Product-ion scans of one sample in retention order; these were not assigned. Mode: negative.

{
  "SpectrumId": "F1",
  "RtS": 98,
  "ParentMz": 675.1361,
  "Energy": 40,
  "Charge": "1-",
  "mz": [51.9713,101.0232,133.0148,149.8723,170.9718,230.1409,300.9658,301.0049,503.1678,512.9955],
  "i": [399,408,921,516,730,441,760,999,627,550]
}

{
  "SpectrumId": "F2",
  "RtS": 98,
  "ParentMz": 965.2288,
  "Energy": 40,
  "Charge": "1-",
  "mz": [288.9172,300.9712,301.0126,320.3549,369.1397,495.6611,564.4501,709.9860,710.2098,930.8228],
  "i": [302,999,619,285,305,349,312,307,498,337]
}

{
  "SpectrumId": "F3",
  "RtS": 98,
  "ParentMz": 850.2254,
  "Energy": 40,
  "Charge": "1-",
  "mz": [120.9593,214.0127,299.9139,300.9752,301.0166,304.8960],
  "i": [58,999,63,187,114,61]
}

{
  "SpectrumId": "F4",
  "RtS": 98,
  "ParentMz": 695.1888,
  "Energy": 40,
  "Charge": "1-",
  "mz": [62.4709,110.3865,115.2228,125.6979,151.6187,152.3263,242.7672,294.5167,300.9801,460.6215],
  "i": [398,193,191,184,190,180,210,209,999,190]
}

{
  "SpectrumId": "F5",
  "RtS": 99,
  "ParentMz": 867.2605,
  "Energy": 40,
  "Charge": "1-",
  "mz": [72.9743,254.8941,301.0040,490.8961,710.3430,710.4654,752.2893],
  "i": [187,186,999,206,290,240,211]
}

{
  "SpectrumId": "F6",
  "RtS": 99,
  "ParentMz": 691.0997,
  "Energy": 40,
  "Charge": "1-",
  "mz": [62.0244,62.9764,69.0799,112.9806,133.0141,300.9620,301.0035],
  "i": [100,106,120,119,215,219,999]
}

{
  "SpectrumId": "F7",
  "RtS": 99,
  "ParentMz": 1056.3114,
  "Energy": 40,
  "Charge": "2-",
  "mz": [147.6440,221.9026,300.9781,711.5461,711.6843],
  "i": [104,113,999,270,242]
}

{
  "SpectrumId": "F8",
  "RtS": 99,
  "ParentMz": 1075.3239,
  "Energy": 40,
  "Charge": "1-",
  "mz": [295.1671,300.9620,301.0051,326.9882,679.8168,710.6149],
  "i": [247,451,999,227,254,474]
}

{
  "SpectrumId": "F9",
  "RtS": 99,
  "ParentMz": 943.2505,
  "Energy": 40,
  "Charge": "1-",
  "mz": [77.9629,191.1869,300.9942,355.8654,710.1431],
  "i": [104,115,999,136,302]
}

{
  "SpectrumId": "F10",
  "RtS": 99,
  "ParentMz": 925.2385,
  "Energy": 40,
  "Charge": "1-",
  "mz": [96.9593,174.8185,300.9617,301.0054,379.0658,710.0596,903.8947],
  "i": [188,135,290,999,141,330,162]
}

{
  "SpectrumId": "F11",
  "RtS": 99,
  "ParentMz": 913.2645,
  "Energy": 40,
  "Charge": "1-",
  "mz": [77.0500,234.7921,280.2888,300.9721,301.0158,601.7802,709.9844,710.0977],
  "i": [156,172,182,999,548,173,243,275]
}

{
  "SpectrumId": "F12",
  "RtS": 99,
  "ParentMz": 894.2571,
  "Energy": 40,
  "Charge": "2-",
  "mz": [135.6812,159.2922,201.5690,300.9612,301.0022,311.3255,549.3367,717.1754,734.1365,1146.6763],
  "i": [77,80,87,158,999,85,86,298,96,86]
}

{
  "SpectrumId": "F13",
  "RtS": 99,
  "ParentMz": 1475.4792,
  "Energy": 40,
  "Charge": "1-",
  "mz": [179.0539,185.8288,300.9848,406.9060,711.4639,811.8430,954.6459,979.0273,1259.1177,1475.4746],
  "i": [92,113,999,94,257,119,97,115,103,511]
}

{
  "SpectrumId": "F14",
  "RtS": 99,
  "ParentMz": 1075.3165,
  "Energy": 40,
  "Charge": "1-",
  "mz": [136.9390,229.8300,300.9901,333.0374,429.8449,514.2670,710.4471,1024.8483],
  "i": [98,113,999,109,123,116,211,105]
}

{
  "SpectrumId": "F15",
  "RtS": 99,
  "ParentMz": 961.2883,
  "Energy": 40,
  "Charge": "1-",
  "mz": [300.9760,301.0175,334.9493,544.4779,548.0291,710.9375],
  "i": [999,434,217,219,280,336]
}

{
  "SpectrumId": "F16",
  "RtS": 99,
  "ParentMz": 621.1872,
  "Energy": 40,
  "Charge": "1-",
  "mz": [54.9348,116.9282,117.0192,300.9610,301.0025,338.1898,377.8480,621.1881],
  "i": [212,494,529,356,999,202,226,342]
}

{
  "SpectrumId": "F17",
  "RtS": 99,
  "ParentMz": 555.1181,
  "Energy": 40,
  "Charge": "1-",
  "mz": [57.0273,87.0077,127.0010,213.0012,300.9629,301.0050,433.6793,467.8061],
  "i": [89,594,188,999,194,541,95,97]
}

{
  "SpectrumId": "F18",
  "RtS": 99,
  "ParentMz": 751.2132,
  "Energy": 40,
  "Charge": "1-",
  "mz": [169.9506,278.0172,300.9424,301.0051,312.9486,342.3358,416.6517,519.5786,521.4918,689.0257],
  "i": [270,332,483,999,315,283,302,392,306,304]
}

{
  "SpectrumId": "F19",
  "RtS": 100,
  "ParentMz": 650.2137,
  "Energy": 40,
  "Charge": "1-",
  "mz": [52.9192,146.0448,252.1159,300.9689,301.0127],
  "i": [213,999,209,715,675]
}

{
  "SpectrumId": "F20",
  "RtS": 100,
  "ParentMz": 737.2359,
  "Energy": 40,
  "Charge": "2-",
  "mz": [110.5168,113.0229,161.0438,171.9447,179.0545,300.9873,309.7275,710.0648,737.2328],
  "i": [167,229,203,279,232,999,175,260,787]
}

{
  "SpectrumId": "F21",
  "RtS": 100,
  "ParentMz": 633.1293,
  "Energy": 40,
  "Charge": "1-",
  "mz": [128.0355,163.0650,236.9785,300.9761,301.0181,309.2819,499.3283],
  "i": [476,167,180,999,339,150,160]
}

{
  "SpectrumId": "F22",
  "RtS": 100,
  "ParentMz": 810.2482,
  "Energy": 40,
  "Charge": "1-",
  "mz": [138.1463,170.0783,199.2349,300.9612,301.0025,623.7050,633.8400,702.5718,709.5878,709.7132],
  "i": [139,147,139,215,999,157,139,161,232,256]
}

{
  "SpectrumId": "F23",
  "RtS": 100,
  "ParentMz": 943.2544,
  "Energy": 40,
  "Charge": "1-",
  "mz": [162.9104,300.9885,506.1068,716.4954,716.6473],
  "i": [65,999,68,128,194]
}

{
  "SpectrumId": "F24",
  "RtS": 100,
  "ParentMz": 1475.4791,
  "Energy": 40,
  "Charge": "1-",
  "mz": [279.1292,300.9789,449.5403,507.0595,710.4236,1231.1034,1475.4946],
  "i": [111,999,105,134,206,142,577]
}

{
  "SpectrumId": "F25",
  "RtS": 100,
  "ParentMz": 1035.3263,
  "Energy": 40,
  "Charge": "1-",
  "mz": [77.0783,300.9775,349.3574,709.4317],
  "i": [154,999,179,341]
}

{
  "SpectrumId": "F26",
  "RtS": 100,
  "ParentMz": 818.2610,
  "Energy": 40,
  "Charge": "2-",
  "mz": [145.5056,177.7142,182.1008,279.5972,300.9713,301.0133,710.1174,776.8816,818.2650],
  "i": [235,273,254,307,999,490,627,269,759]
}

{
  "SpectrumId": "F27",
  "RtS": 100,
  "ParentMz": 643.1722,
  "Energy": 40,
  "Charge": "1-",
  "mz": [50.0676,85.0289,87.0083,97.0284,300.9818,301.0440,503.5865,643.1750],
  "i": [270,414,611,281,999,308,288,367]
}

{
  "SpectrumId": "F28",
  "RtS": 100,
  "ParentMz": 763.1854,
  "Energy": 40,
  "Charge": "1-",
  "mz": [78.9577,96.9596,96.9691,111.8833,300.8029,300.9753,301.0169,373.2436,435.8156,711.8156],
  "i": [372,999,556,51,42,346,116,46,48,73]
}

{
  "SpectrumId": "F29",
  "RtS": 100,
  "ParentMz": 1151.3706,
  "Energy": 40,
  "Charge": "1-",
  "mz": [101.0235,179.0562,199.7622,300.9703,301.0140,552.3738,709.8357,1151.3680],
  "i": [202,319,178,828,720,200,649,999]
}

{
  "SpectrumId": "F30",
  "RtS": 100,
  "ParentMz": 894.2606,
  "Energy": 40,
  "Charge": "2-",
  "mz": [124.0599,215.3745,215.3950,215.4151,215.4364,215.4933,263.7997,300.9898,374.0336,639.8864],
  "i": [195,186,590,806,328,185,162,999,188,163]
}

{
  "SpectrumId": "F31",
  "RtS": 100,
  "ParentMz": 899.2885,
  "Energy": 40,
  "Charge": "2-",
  "mz": [126.7617,226.1151,283.4510,300.9920,711.1060,711.2202,724.7815,899.2939],
  "i": [87,87,90,999,138,147,109,168]
}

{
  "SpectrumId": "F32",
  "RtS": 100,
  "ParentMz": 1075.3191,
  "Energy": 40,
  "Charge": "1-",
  "mz": [95.8849,215.9992,266.2325,300.9771,709.8677,916.5731],
  "i": [160,193,161,999,319,180]
}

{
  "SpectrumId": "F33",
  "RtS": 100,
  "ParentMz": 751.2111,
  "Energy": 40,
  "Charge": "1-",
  "mz": [300.9668,301.0094,445.4044,483.5618,710.8625,749.0909],
  "i": [565,999,320,295,456,328]
}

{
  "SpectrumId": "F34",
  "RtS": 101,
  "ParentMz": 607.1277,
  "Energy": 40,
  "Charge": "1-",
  "mz": [59.0130,78.9586,101.9796,103.0036,172.9211,198.9861,208.1428,300.9507,300.9734,301.0129],
  "i": [445,261,251,999,287,227,223,291,292,420]
}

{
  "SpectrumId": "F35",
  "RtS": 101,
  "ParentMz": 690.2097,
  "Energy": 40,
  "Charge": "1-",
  "mz": [100.0398,130.9021,133.0154,142.0508,300.9658,301.0083],
  "i": [319,162,198,216,532,999]
}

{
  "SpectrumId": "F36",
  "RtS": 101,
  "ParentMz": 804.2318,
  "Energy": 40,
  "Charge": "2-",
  "mz": [174.7984,300.9765,301.0182,709.4697,999.4294,1089.1606,1142.6403],
  "i": [160,999,261,337,182,212,216]
}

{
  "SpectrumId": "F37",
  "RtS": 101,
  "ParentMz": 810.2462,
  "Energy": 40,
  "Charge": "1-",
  "mz": [86.0391,300.9676,301.0117,309.7210,368.7055,397.9181,711.1625,711.3089],
  "i": [200,818,999,187,187,192,358,399]
}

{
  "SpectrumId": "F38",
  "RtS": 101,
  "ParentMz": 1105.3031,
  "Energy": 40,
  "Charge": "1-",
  "mz": [262.9143,301.0055,375.2917,439.9077,535.2452,710.5416],
  "i": [195,999,197,236,220,330]
}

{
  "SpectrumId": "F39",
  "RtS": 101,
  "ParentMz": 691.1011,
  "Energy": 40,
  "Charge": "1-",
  "mz": [133.0140,258.2216,300.9752,301.0171,309.0019,548.2474,557.0809,560.1436],
  "i": [236,183,999,328,149,160,182,162]
}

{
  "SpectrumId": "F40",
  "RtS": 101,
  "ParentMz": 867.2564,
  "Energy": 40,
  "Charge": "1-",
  "mz": [207.2531,211.1226,300.9742,301.0156,472.2203,710.7586,861.0724],
  "i": [255,247,999,652,297,451,329]
}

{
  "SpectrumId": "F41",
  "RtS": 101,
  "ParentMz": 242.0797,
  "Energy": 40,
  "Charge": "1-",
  "mz": [64.0613,78.9579,97.1351,121.9512,123.1119,130.9650,152.9944,168.0424,242.0799],
  "i": [34,999,35,31,33,44,170,503,996]
}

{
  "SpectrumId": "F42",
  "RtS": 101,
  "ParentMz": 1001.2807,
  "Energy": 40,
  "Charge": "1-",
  "mz": [163.8721,218.0462,300.9580,301.0176,301.0256,529.5853,593.8852,671.4788,710.7524,860.3002],
  "i": [320,329,999,638,628,363,331,312,353,338]
}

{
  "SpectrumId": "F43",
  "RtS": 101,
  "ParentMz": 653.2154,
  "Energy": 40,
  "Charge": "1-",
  "mz": [52.9124,56.9040,149.0463,300.9879,314.9798,341.7084],
  "i": [155,141,371,999,170,164]
}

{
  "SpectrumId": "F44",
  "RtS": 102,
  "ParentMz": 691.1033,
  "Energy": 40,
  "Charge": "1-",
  "mz": [78.9970,133.0146,186.9344,300.9734,301.0157,428.7746,449.9504,493.9989],
  "i": [253,439,278,999,570,282,326,414]
}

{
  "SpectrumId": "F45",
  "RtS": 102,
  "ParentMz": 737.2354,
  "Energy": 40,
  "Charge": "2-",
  "mz": [188.8815,213.3858,213.4117,300.9677,301.0099,475.4289,544.5747,725.3586,737.2331,920.5532],
  "i": [73,999,317,147,215,63,70,70,241,62]
}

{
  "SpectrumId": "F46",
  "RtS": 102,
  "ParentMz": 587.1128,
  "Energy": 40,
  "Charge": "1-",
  "mz": [71.0127,118.9660,214.9890,300.9985,305.0226,319.0368,365.0435,503.1697,541.1182,544.9667],
  "i": [197,271,233,999,582,291,180,460,338,172]
}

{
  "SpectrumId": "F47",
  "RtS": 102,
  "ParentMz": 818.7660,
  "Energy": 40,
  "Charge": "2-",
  "mz": [160.9521,179.0554,197.9044,221.6027,221.6237,300.9962,301.5626,563.6945,818.7646,948.4008],
  "i": [225,325,220,335,464,999,218,246,385,221]
}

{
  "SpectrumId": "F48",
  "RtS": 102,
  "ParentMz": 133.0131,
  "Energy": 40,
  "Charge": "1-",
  "mz": [54.2302,55.0126,60.5058,62.4517,69.0210,69.3661,84.1922],
  "i": [564,513,589,999,565,541,557]
}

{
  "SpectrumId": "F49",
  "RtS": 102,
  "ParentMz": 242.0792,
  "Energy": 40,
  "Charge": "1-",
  "mz": [78.9579,96.9691,102.0597,103.9200,113.0350,152.9969,167.0477,168.0424,222.7895,242.0799],
  "i": [954,47,39,45,43,172,40,508,40,999]
}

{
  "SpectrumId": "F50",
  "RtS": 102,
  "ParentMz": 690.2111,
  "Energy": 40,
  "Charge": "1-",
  "mz": [100.0402,142.0514,149.8467,160.8609,203.1606,300.9657,301.0097,530.6111,554.0394,630.3042],
  "i": [186,200,170,201,199,592,999,178,202,175]
}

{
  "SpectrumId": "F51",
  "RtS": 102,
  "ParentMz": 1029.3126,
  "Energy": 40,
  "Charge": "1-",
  "mz": [176.8324,246.7970,300.9998,525.1470,710.1020],
  "i": [198,157,999,257,234]
}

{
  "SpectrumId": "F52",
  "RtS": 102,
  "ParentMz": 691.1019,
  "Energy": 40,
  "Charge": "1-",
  "mz": [50.8948,98.9479,133.0142,135.1801,301.0070,344.1038,471.1386,532.3084,556.0073],
  "i": [223,249,579,235,999,239,242,261,253]
}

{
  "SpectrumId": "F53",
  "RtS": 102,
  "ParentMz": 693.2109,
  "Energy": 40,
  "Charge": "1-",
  "mz": [50.7555,62.5265,62.5296,132.5948,300.9669,301.0080,620.3353],
  "i": [168,262,278,242,427,999,190]
}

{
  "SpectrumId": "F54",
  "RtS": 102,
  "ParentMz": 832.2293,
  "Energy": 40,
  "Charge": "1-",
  "mz": [203.9040,228.9688,300.9870,301.0458,359.1594,558.3951,827.0203],
  "i": [212,216,999,260,259,219,230]
}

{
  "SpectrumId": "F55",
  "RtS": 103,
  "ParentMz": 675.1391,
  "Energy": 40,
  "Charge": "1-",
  "mz": [72.9923,73.9877,84.0279,133.0147,300.9937,382.7108],
  "i": [205,151,161,278,999,193]
}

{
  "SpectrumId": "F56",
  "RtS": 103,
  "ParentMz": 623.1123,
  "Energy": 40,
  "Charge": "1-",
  "mz": [59.0128,64.9495,96.9592,101.0232,113.0252,119.0345,215.9131,215.9402,300.9929,503.1681],
  "i": [202,191,999,238,263,359,926,851,411,396]
}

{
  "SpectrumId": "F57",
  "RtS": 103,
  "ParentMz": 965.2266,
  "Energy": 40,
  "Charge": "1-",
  "mz": [161.8641,173.8593,232.1646,232.1903,300.9705,301.0119,525.6048,710.4587],
  "i": [264,259,384,271,999,619,306,564]
}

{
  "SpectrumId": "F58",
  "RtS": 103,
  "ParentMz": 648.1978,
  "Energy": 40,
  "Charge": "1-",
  "mz": [62.0390,67.0739,79.1043,126.0191,144.0309,216.9764,300.9936,337.9988],
  "i": [317,288,316,316,663,337,999,453]
}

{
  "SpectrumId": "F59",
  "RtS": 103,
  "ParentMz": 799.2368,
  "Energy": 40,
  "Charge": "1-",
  "mz": [115.0037,133.0134,191.1830,217.1420,245.8172,300.9958],
  "i": [347,753,126,999,113,379]
}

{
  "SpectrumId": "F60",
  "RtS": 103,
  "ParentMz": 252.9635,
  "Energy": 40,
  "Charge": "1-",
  "mz": [71.0127,96.9590,115.0026,133.0132,213.8310,252.9635],
  "i": [79,163,342,999,98,121]
}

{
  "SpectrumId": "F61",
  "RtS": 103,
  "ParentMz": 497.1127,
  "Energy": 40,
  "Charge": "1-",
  "mz": [72.9455,72.9919,112.9848,115.0035,133.0133,136.9846,154.9954,214.2594,300.9895,497.1113],
  "i": [21,120,109,38,223,736,999,168,93,305]
}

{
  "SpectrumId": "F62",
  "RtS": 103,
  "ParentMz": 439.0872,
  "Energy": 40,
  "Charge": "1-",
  "mz": [78.9579,96.9599,96.9694,244.9652,301.0056,439.0868],
  "i": [299,999,931,21,35,60]
}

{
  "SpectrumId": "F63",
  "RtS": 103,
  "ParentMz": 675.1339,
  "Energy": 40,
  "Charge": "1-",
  "mz": [57.9304,71.0137,115.0040,126.8940,133.0147,217.1323,217.1584,300.9846,393.0406],
  "i": [165,171,192,168,510,999,510,460,299]
}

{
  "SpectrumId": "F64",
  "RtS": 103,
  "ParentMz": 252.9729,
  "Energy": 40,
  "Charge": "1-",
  "mz": [71.0127,72.9920,96.9590,115.0026,133.0132],
  "i": [87,26,165,333,999]
}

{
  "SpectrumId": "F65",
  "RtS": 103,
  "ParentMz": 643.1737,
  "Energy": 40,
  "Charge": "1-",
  "mz": [56.0503,74.0190,87.0079,113.0247,195.1555,205.2110,300.9821],
  "i": [267,268,319,284,287,286,999]
}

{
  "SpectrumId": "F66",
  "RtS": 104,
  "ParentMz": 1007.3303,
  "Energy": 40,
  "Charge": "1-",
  "mz": [71.0133,91.8694,213.9730,213.9990,300.9640,301.0011,315.3841,377.8439,503.1613],
  "i": [77,71,999,230,123,276,84,83,377]
}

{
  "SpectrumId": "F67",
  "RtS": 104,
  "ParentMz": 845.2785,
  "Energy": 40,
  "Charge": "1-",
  "mz": [130.1598,161.9302,185.8951,261.9243,300.9719,335.8535,434.6685,710.2245],
  "i": [313,268,264,255,999,280,279,493]
}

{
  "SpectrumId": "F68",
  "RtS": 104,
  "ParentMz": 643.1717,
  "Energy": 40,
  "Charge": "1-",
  "mz": [110.0327,112.1450,137.0524,188.0202,215.9861,216.0124,221.9992,300.9907,430.7771],
  "i": [166,140,138,138,382,999,155,456,160]
}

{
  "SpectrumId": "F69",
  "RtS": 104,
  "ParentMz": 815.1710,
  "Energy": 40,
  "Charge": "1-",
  "mz": [145.9485,213.7514,213.7806,213.8022,213.8278,213.8569,213.9821,300.9930,736.2739,767.6423],
  "i": [121,214,828,999,385,165,130,755,119,139]
}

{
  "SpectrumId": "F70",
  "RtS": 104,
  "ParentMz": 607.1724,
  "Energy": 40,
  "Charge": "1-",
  "mz": [59.0131,102.9560,103.0036,191.9656,259.7073,279.8159,292.9552,300.9770,301.0178,343.0641],
  "i": [495,236,871,207,246,255,224,999,466,230]
}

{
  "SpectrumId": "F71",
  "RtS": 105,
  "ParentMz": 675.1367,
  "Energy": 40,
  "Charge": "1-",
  "mz": [65.9008,74.0444,133.0140,300.9709,301.0124],
  "i": [311,290,648,621,999]
}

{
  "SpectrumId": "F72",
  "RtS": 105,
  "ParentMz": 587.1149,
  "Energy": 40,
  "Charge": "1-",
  "mz": [71.0132,259.0178,300.9871,304.0157,305.0241,319.0396,421.0725,503.1721,518.9811,541.1082],
  "i": [544,499,999,316,762,792,444,771,299,675]
}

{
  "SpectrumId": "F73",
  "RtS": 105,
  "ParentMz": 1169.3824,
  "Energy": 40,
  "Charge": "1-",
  "mz": [300.9769,402.7953,438.5178,710.3611],
  "i": [999,157,157,246]
}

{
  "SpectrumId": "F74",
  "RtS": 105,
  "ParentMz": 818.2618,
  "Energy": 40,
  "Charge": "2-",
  "mz": [118.7622,159.2370,235.4797,300.9878,359.0861,494.6150,712.1601,712.2939,818.2662,1289.2556],
  "i": [85,95,108,999,100,103,197,161,135,100]
}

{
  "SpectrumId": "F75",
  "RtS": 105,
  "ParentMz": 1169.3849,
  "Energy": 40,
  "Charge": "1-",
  "mz": [123.9410,132.9482,264.8293,301.0009,321.2933,529.3975,580.8878,616.2366,710.4480,710.5690],
  "i": [180,188,168,999,191,203,229,192,287,298]
}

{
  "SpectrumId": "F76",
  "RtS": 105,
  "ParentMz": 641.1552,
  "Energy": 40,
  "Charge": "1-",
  "mz": [91.1043,289.9893,300.9683,301.0105,303.1216,306.8307,395.2246,507.1209,641.1562],
  "i": [199,195,618,514,191,192,226,205,999]
}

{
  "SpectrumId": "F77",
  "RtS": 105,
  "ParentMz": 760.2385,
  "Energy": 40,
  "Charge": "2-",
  "mz": [135.9647,194.3232,221.6067,221.6283,300.9391,301.0013,348.5538,485.6561,737.2370,1324.3446],
  "i": [279,302,682,573,322,999,342,298,413,312]
}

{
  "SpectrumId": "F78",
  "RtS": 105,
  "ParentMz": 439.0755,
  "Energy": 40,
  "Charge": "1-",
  "mz": [78.9579,96.9597,96.9692,300.9755,301.0172],
  "i": [292,999,903,64,35]
}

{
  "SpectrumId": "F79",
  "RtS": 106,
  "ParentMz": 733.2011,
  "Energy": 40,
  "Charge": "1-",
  "mz": [88.8860,147.1364,158.8788,213.8028,301.0019,359.7607,457.9042,650.3141],
  "i": [58,56,73,999,244,61,66,56]
}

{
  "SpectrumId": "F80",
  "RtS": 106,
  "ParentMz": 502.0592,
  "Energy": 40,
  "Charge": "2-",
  "mz": [78.9578,96.9691,115.0040,133.0133,134.0480,214.3912,300.9747,346.0579,394.0461,419.0560],
  "i": [342,103,228,742,94,999,205,331,72,70]
}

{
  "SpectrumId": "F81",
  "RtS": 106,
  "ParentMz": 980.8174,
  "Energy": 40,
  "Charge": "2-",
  "mz": [149.0932,176.1659,190.1645,259.7085,300.9999,709.8553,1129.6384],
  "i": [151,159,148,180,999,303,162]
}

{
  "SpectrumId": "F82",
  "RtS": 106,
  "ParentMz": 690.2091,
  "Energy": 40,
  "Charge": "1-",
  "mz": [115.0042,201.2508,231.0441,300.9638,301.0054,329.0227,401.2760,453.8204,603.8812],
  "i": [280,203,225,442,999,220,232,218,225]
}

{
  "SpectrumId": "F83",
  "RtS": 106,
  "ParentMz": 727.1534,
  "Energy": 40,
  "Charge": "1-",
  "mz": [70.0295,134.8198,216.8231,216.8481,300.9805,415.3307,442.2301,557.9746],
  "i": [171,167,356,999,225,170,150,185]
}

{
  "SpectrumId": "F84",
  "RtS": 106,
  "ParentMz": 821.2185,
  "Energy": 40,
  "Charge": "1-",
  "mz": [149.8122,157.8165,172.8093,300.9892,302.0582,441.9409,480.2977,535.4201,626.7606,710.8646],
  "i": [161,188,160,999,150,161,171,174,193,198]
}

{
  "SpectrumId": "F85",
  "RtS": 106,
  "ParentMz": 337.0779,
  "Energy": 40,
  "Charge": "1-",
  "mz": [96.9596,113.0242,113.9951,157.0146,174.0176,220.1070,220.1329,277.0597,300.9815,337.0776],
  "i": [41,64,90,61,111,82,132,143,71,999]
}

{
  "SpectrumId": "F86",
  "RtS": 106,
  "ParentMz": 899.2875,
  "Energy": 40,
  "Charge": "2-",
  "mz": [174.0412,176.0149,193.5582,300.9565,300.9875,409.9703,419.8111,714.4249,1064.8743],
  "i": [80,86,68,95,999,82,76,235,100]
}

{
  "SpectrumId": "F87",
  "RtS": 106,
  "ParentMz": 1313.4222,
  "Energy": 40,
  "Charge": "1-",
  "mz": [134.8397,144.1136,154.0981,300.9863,1313.4320],
  "i": [233,280,238,999,487]
}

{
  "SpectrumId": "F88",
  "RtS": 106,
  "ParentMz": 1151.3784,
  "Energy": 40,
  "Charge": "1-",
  "mz": [85.9048,300.9285,300.9920,301.1082,636.9551,729.7064,813.6453],
  "i": [164,157,999,212,186,167,230]
}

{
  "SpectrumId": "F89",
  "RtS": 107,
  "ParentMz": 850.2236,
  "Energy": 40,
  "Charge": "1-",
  "mz": [151.8804,300.9672,301.0093,710.1498,710.2694,816.5062],
  "i": [289,661,999,315,466,430]
}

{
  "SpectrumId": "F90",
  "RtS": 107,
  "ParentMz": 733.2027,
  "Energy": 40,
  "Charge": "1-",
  "mz": [115.9500,300.9898,378.0076,436.8967,524.1113],
  "i": [219,999,219,241,251]
}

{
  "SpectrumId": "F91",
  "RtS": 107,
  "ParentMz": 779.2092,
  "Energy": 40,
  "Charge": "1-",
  "mz": [86.9680,117.8371,131.0458,159.1663,300.9685,301.0117,330.2141,469.5505,709.9710,760.1827],
  "i": [191,197,189,227,807,999,245,204,339,205]
}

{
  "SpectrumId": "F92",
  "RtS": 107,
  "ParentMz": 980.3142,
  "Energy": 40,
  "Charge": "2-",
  "mz": [146.8686,159.1348,300.9889,352.4578,508.6057,648.3629,711.5448,977.3184,997.1931,1542.4618],
  "i": [92,98,999,92,109,95,268,101,99,93]
}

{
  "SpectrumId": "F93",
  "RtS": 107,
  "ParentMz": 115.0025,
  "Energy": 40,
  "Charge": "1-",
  "mz": [52.6412,71.0125,101.6766,107.1628,115.0037],
  "i": [116,999,130,124,210]
}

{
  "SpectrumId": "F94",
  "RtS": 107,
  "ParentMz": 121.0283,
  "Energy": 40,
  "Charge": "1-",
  "mz": [53.2984,55.9219,62.4649,62.4682,88.1123,111.2632,121.0284],
  "i": [59,65,101,120,51,70,999]
}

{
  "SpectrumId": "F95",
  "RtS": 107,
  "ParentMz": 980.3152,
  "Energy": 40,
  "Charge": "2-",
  "mz": [157.3913,199.7240,213.3928,228.8935,301.0049,387.9327,827.6393,1217.8798],
  "i": [46,49,999,50,204,56,53,53]
}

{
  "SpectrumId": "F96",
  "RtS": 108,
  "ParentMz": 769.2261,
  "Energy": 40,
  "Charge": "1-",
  "mz": [139.9213,196.0882,217.7968,301.0076,321.1944,328.9851,332.2074,348.8435,531.2981],
  "i": [152,144,999,196,133,147,134,142,143]
}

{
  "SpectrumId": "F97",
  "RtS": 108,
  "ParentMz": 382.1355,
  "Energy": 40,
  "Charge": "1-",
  "mz": [59.0127,74.0235,116.0341,195.0621,214.8130,214.8500,214.8902,300.9908,364.1351,382.1370],
  "i": [104,501,999,120,159,547,172,243,120,500]
}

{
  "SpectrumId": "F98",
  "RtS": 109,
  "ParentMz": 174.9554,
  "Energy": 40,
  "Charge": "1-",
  "mz": [72.9920,78.9579,118.9652,146.9603,160.9761,174.9556],
  "i": [21,21,326,999,25,157]
}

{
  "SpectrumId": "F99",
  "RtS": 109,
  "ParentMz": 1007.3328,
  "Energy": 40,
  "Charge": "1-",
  "mz": [213.7488,300.9644,301.0046,392.0404,548.4240],
  "i": [999,133,238,79,70]
}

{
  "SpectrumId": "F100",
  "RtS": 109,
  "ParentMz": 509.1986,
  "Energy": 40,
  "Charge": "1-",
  "mz": [164.8958,216.8419,270.3154,281.1935,300.9945,430.9682,445.1904],
  "i": [103,999,138,114,266,113,450]
}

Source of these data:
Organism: Triticum aestivum
Acquired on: Thermo Q Exactive HF-X Orbitrap
Preparation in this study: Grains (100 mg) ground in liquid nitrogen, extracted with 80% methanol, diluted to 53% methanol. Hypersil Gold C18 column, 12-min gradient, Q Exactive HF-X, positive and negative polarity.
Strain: Zhoumai 22
Method: negative polarity, C18
Extract: 80% methanol
Material: grain
Sample: chromatography: Reversed phase; Thermo Hypersil GOLD C18 (100 x 2.1mm, 1.9um)
Dataset: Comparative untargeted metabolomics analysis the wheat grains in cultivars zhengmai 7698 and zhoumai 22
